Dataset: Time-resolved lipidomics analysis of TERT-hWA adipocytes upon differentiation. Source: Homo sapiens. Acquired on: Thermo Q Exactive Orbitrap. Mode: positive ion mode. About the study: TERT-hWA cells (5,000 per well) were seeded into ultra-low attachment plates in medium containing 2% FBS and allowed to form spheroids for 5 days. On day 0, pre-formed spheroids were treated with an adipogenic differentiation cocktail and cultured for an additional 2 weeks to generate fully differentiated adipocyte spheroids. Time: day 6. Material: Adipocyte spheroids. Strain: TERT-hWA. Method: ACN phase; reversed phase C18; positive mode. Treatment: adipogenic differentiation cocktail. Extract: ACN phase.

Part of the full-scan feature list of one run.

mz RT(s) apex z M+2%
528.310 159 5.9e4 - -
385.179 159 4.8e4 - -
366.322 159 3.6e4 - -
311.221 159 2.9e4 - -
287.155 159 2.6e4 - -
496.385 162 1.2e5 - -
380.280 162 8.4e4 - -
352.248 162 5.5e4 - -
404.820 162 3.3e4 - -
790.590 162 3.1e4 - -
285.243 162 2.8e4 - -
276.262 162 2.6e4 - -
504.784 162 2.4e4 - -
344.280 162 1.9e4 - -
268.155 162 1.9e4 - -
331.224 164 1.4e5 - -
354.301 164 1.3e5 - -
326.269 164 1.3e5 - -
306.264 164 2.2e4 - -
332.840 164 2.1e4 - -
452.358 167 1.4e5 - -
298.347 167 6.0e4 - -
516.389 167 4.5e4 - -
405.264 167 2.2e4 - -
561.415 170 1.5e5 - -
532.352 170 1.2e5 - -
515.384 170 5.0e4 - -
508.342 170 4.7e4 - -
472.364 170 3.4e4 - -
332.243 170 2.3e4 - -
582.802 170 1.9e4 - -
452.338 172 1.0e5 1 -
426.802 172 2.3e4 - -
408.333 175 1.5e5 - -
292.864 175 5.9e4 - -
430.841 175 5.8e4 - -
395.277 175 3.9e4 - -
310.851 175 3.6e4 - -
428.338 175 3.6e4 - -
378.301 178 5.2e4 - -
394.317 178 4.6e4 - -
619.445 178 4.5e4 - -
380.199 178 4.1e4 - -
746.563 178 3.8e4 - -
385.154 178 3.2e4 - -
296.863 178 2.3e4 - -
415.187 180 7.0e4 - -
432.799 180 3.6e4 - -
446.827 180 3.6e4 - -
384.311 180 2.8e4 - -
294.192 180 2.1e4 - -
437.346 180 2.0e4 - -
401.411 180 2.0e4 - -
372.348 183 1.6e5 - -
421.341 183 9.1e4 1 -
702.537 183 6.5e4 1 -
648.424 183 4.2e4 - -
644.832 183 2.4e4 - -
431.918 183 2.2e4 - -
536.804 183 2.1e4 - -
326.254 183 2.1e4 - -
573.850 183 1.8e4 - -
392.337 186 5.2e4 - -
515.892 186 2.3e4 - -
329.325 186 2.2e4 - -
334.837 186 2.1e4 - -
267.121 186 1.9e4 - -
296.207 186 1.9e4 - -
424.897 188 6.6e4 - -
615.488 188 6.0e4 - -
400.168 188 2.9e4 - -
375.845 188 2.0e4 - -
371.316 188 1.9e4 - -
440.870 191 8.8e4 - -
366.264 191 3.1e4 - -
486.798 191 2.5e4 - -
258.243 191 2.0e4 - -
376.191 194 7.8e4 - -
360.363 194 6.8e4 - -
394.296 194 2.5e4 - -
703.472 194 2.4e4 2 -
399.178 194 2.2e4 - -
335.256 194 2.1e4 - -
766.779 194 2.1e4 - -
329.245 196 9.7e4 - -
399.395 196 9.1e4 - -
376.319 196 8.9e4 - -
336.326 196 7.0e4 - -
320.280 196 6.5e4 - -
348.311 196 6.2e4 - -
725.485 196 3.0e4 - -
560.873 196 2.9e4 - -
750.794 196 2.2e4 - -
571.462 199 8.5e4 - -
356.910 199 7.5e4 - -
518.323 199 4.5e4 - -
566.814 199 3.2e4 - -
292.212 199 2.9e4 - -
310.913 199 2.5e4 - -
269.175 199 2.3e4 - -
708.820 199 2.1e4 - -
550.375 202 1.4e5 - -
516.391 202 9.6e4 - -
567.356 202 9.3e4 - -
341.266 202 7.8e4 - -
527.387 202 7.2e4 - -
659.514 202 4.8e4 - -
649.348 202 4.3e4 - -
555.397 202 4.1e4 - -
323.190 202 3.2e4 - -
313.236 202 2.9e4 - -
451.325 202 2.7e4 - -
308.207 202 2.5e4 - -
290.867 204 1.5e5 - -
352.321 204 1.1e5 - -
372.882 204 1.0e5 - -
687.357 204 9.1e4 - -
671.330 204 7.8e4 - -
397.379 204 7.7e4 - -
374.303 204 7.6e4 - -
544.337 204 7.0e4 - -
454.293 204 6.6e4 - -
755.342 204 6.0e4 - -
677.327 204 4.3e4 - -
273.221 204 3.6e4 - -
528.437 204 3.1e4 - -
388.255 204 2.6e4 - -
280.248 204 2.3e4 - -
531.317 207 1.0e5 - -
432.369 207 5.4e4 - -
409.293 207 5.0e4 - -
326.254 207 2.9e4 - -
509.335 210 1.5e5 - -
381.204 210 1.3e5 - -
486.346 210 1.3e5 - -
450.322 210 9.5e4 - -
335.335 210 6.5e4 - -
466.411 210 5.6e4 - -
418.317 210 4.6e4 - -
356.316 210 3.5e4 - -
404.265 210 2.9e4 - -
514.815 210 2.5e4 - -
510.437 210 2.4e4 - -
286.311 210 2.4e4 - -
294.879 210 2.3e4 - -
472.364 212 1.1e5 - -
330.337 212 8.7e4 - -
448.364 212 7.6e4 - -
259.206 212 4.6e4 - -
393.287 212 2.6e4 - -
440.386 212 2.5e4 - -
447.347 212 2.5e4 - -
350.254 212 2.1e4 - -
311.256 215 1.1e5 - -
422.385 215 1.1e5 1 -
329.361 215 4.4e4 - -
466.375 215 2.4e4 - -
266.139 215 2.4e4 - -
659.288 218 1.5e5 - -
377.326 218 7.2e4 - -
430.265 218 2.8e4 - -
456.230 221 1.0e5 1 -
539.320 221 4.6e4 - -
427.246 221 3.1e4 - -
285.064 221 2.8e4 - -
261.222 221 2.6e4 - -
457.278 221 2.4e4 - -
333.300 223 1.1e5 - -
428.338 223 1.0e5 - -
420.259 223 5.0e4 - -
411.172 223 4.5e4 - -
422.348 223 3.1e4 - -
295.957 223 2.5e4 - -
357.204 223 2.5e4 - -
389.269 223 2.5e4 - -
554.786 223 2.4e4 - -
318.243 226 2.2e4 - -
271.227 226 2.1e4 - -
760.579 229 1.4e5 - -
318.166 229 2.2e4 - -
614.333 231 8.0e4 - -
438.298 234 8.7e4 - -
539.050 237 1.0e5 - -
524.375 237 9.7e4 - -
332.243 237 2.8e4 - -
304.895 239 1.5e5 - -
509.699 239 1.2e5 - -
474.379 239 1.1e5 - -
384.311 239 9.0e4 - -
508.858 239 6.4e4 - -
492.885 239 5.7e4 - -
344.316 239 5.0e4 - -
273.139 239 4.1e4 - -
310.913 239 3.9e4 - -
601.471 239 3.8e4 - -
688.764 239 3.2e4 - -
406.245 239 3.1e4 - -
284.222 239 2.9e4 - -
285.131 239 2.9e4 - -
694.833 239 2.6e4 - -
